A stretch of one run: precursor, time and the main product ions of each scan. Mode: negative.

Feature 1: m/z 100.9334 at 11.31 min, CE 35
[
83.9306[54]
92.0463[15]
100.9333[100]
]

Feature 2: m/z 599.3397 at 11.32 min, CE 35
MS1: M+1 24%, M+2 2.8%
[
56.0444[3]
61.9881[38]
64.0331[2]
69.9479[2]
78.9587[100]
96.9693[7]
107.1386[2]
140.0114[31]
149.9599[3]
149.9674[3]
149.9749[3]
149.9823[5]
149.9905[4]
149.9979[6]
150.0055[3]
152.9955[60]
155.8752[2]
196.0377[37]
197.0413[7]
239.2383[11]
240.2413[14]
241.0116[20]
283.2640[47]
315.0492[7]
320.3359[3]
376.2335[5]
436.2825[35]
437.2863[81]
541.0182[3]
599.3318[27]
]

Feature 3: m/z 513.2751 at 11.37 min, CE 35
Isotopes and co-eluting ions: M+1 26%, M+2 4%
[
62.9638[92]
78.9587[100]
80.9744[59]
167.0115[6]
197.0218[6]
242.9830[2]
282.2517[2]
349.2505[6]
399.7482[2]
419.2934[17]
449.3031[13]
513.2746[68]
]

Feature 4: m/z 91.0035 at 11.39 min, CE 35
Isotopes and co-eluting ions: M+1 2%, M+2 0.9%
[
69.6705[93]
73.8989[100]
]

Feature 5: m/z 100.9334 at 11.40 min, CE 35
[
55.0105[13]
57.0081[13]
57.0345[13]
83.9307[36]
100.9334[100]
]

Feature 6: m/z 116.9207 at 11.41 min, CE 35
[
73.0291[8]
99.9255[100]
100.9256[8]
]

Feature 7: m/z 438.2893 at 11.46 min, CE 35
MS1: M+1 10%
[
78.9587[100]
80.9630[15]
122.0008[3]
140.0114[30]
141.0147[5]
142.0156[8]
152.9955[4]
196.0377[22]
197.0412[11]
198.0420[11]
239.2381[11]
240.2411[13]
241.2442[11]
377.2366[3]
438.2888[69]
]

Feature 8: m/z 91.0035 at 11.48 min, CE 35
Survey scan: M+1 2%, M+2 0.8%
[
50.0351[84]
52.3439[80]
52.3898[90]
62.7903[93]
78.9109[93]
83.3065[100]
]

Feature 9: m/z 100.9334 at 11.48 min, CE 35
[
83.9306[37]
93.0513[13]
100.9334[100]
]

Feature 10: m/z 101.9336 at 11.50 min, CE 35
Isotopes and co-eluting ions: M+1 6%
[
50.0733[79]
52.3935[97]
63.6401[98]
78.5672[92]
80.2744[100]
101.9334[93]
]

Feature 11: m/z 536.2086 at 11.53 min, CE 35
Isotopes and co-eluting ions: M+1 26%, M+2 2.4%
[
52.0181[2]
53.0461[3]
78.9587[100]
92.0806[2]
96.9694[4]
99.9255[6]
100.9333[19]
114.9490[9]
116.9280[4]
123.0165[3]
137.9960[4]
140.0115[5]
141.9598[18]
152.9954[18]
163.8966[17]
164.9046[20]
179.8916[6]
180.8996[5]
181.9075[11]
193.8698[3]
194.0223[6]
196.8946[12]
204.9236[3]
205.9312[5]
218.9154[4]
219.9233[9]
222.9339[5]
239.2378[6]
393.2410[7]
434.2681[5]
459.1610[6]
468.3097[5]
476.1619[4]
500.1844[4]
536.2086[31]
]

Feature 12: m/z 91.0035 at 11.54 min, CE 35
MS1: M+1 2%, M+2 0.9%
[
52.0039[93]
52.0189[100]
52.0538[97]
68.7901[76]
69.4523[83]
]

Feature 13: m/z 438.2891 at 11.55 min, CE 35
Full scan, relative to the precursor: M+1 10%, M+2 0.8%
[
78.9587[100]
80.9630[7]
122.0008[2]
140.0115[34]
141.0148[3]
142.0158[4]
152.9954[3]
196.0377[14]
197.0413[7]
198.0422[5]
239.2379[6]
240.2412[8]
241.2441[7]
377.2461[7]
438.2940[56]
]

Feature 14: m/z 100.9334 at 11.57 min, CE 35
[
83.9306[44]
91.1058[11]
100.9333[100]
]

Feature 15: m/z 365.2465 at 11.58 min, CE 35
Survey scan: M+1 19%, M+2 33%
[
80.9650[69]
81.9877[24]
87.9638[26]
91.9119[23]
105.0458[28]
123.1581[25]
166.8160[25]
297.1526[100]
307.1587[29]
]

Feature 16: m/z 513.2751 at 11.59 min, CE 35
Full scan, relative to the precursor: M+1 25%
[
52.9402[2]
62.9638[96]
78.9587[100]
80.9744[74]
86.0870[3]
96.9695[3]
149.9657[3]
149.9742[4]
149.9826[5]
149.9912[4]
150.0001[3]
150.0079[3]
167.0111[5]
181.0268[4]
197.0219[7]
216.8949[3]
242.9835[2]
333.2569[3]
349.2511[7]
419.2917[20]
427.7339[3]
434.8104[2]
449.3025[16]
462.6613[3]
475.7334[3]
513.2747[83]
]

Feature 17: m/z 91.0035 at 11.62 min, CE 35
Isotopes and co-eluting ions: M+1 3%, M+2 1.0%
[
53.9555[100]
60.1761[84]
]

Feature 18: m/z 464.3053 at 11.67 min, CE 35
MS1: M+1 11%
[
78.9587[100]
80.9630[11]
122.0007[2]
140.0114[27]
141.0149[4]
142.0155[5]
152.9956[4]
196.0376[23]
197.0413[8]
198.0422[6]
265.2535[4]
266.2566[5]
267.2584[3]
464.3050[50]
]

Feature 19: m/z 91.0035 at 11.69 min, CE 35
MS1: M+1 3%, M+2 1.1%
[
57.4138[79]
59.6205[95]
60.7121[84]
63.9637[95]
64.1114[87]
83.3245[89]
84.6542[100]
89.0353[80]
]

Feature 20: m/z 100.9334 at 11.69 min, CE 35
[
62.0823[12]
83.9306[51]
100.9333[100]
]

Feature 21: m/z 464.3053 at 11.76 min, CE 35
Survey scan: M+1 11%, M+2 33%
[
78.9587[100]
80.9630[10]
122.0009[3]
140.0115[28]
141.0147[4]
142.0158[5]
152.9954[4]
196.0377[22]
197.0413[10]
198.0420[8]
265.2542[4]
266.2565[6]
267.2583[5]
403.2532[3]
464.3051[51]
]

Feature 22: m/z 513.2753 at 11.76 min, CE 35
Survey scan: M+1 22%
[
57.0302[2]
62.9638[91]
78.9587[100]
80.9744[62]
97.8839[2]
151.0165[2]
167.0108[4]
181.0263[2]
197.0220[7]
208.1000[2]
242.9835[3]
249.0177[2]
349.2511[6]
419.2932[16]
434.4832[2]
449.3042[13]
513.2750[65]
]

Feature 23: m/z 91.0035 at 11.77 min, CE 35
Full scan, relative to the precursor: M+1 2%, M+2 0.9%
[
54.9852[93]
61.0347[100]
61.0366[77]
61.9203[66]
64.9581[71]
]

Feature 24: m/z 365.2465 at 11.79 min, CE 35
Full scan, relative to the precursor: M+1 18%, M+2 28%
[
77.0522[15]
80.9649[73]
85.9825[16]
113.1059[16]
183.0117[21]
196.2531[15]
217.8063[15]
297.1523[100]
360.1674[18]
]

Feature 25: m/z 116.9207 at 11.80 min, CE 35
[
99.9255[100]
100.9255[5]
]

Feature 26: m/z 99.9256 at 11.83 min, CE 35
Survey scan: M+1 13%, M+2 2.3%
[
52.1276[27]
58.5439[30]
74.2141[29]
87.9822[30]
90.7589[26]
94.7043[26]
99.9255[100]
]

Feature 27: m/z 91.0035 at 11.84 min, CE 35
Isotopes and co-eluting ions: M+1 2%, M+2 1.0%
[
53.4112[98]
53.6493[93]
55.1198[95]
55.8617[92]
61.3704[86]
62.5525[100]
]

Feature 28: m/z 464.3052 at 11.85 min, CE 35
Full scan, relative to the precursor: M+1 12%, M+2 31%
[
78.9587[100]
80.9629[6]
122.0012[2]
140.0115[31]
152.9958[3]
196.0377[14]
197.0413[5]
198.0421[4]
265.2540[2]
266.2570[4]
403.2619[7]
464.3106[40]
]

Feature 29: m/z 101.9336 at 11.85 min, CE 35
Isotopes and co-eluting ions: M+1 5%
[
66.0633[43]
83.9306[100]
84.9307[58]
99.9256[65]
101.9335[98]
]

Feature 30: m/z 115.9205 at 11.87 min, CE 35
[
83.9307[2]
97.9312[2]
99.9255[100]
115.9204[76]
]

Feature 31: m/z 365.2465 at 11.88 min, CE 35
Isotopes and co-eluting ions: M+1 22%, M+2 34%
[
54.0840[9]
55.0794[10]
80.9649[25]
89.8736[8]
93.9503[8]
134.1545[8]
158.9035[9]
175.8009[8]
183.0122[17]
283.2631[11]
297.1525[100]
323.1971[8]
]

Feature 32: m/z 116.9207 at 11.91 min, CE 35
[
99.9255[100]
100.9257[7]
]

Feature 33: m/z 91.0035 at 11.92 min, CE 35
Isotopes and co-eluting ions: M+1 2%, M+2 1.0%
[
55.0473[89]
85.1717[100]
]

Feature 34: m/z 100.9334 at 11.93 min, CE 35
[
54.2462[6]
56.4176[7]
67.2881[7]
73.2370[7]
80.2028[7]
81.3101[7]
83.9305[70]
100.9333[100]
]

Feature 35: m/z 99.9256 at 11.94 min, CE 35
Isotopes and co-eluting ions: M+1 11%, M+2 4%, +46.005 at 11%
[
57.8738[21]
67.0587[23]
69.9520[23]
99.9255[100]
]

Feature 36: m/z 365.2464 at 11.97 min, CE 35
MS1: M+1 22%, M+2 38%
[
80.9648[20]
90.0748[12]
138.0989[10]
152.9961[10]
183.0122[21]
216.9115[10]
220.9065[10]
297.1530[100]
]

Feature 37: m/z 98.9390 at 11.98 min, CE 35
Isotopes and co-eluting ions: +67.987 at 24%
[
80.0755[93]
81.9527[100]
]

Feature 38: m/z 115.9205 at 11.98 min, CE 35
[
83.9306[3]
99.9255[100]
115.9203[79]
]

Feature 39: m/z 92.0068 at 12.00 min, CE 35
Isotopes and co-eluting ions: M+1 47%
[
50.3412[88]
50.9328[100]
54.0623[93]
70.8724[91]
89.2494[89]
]

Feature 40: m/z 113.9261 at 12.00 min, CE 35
[
66.9918[3]
68.9954[100]
69.9988[4]
85.0297[3]
97.9310[20]
113.9259[17]
]

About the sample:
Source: Homo sapiens
Mass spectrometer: Thermo Fusion Tribrid Orbitrap
Study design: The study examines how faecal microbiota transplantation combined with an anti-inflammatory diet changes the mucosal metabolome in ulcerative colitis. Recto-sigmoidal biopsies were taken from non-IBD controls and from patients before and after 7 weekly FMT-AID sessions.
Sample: clinical group: non-IBD control; treatment: none (non-IBD control); material: colon biopsy; sample source: Biopsy; chromatography: Reversed phase; ACQUITY UPLC CSH C18 (100 x 1 mm, 1.7 um)
Title: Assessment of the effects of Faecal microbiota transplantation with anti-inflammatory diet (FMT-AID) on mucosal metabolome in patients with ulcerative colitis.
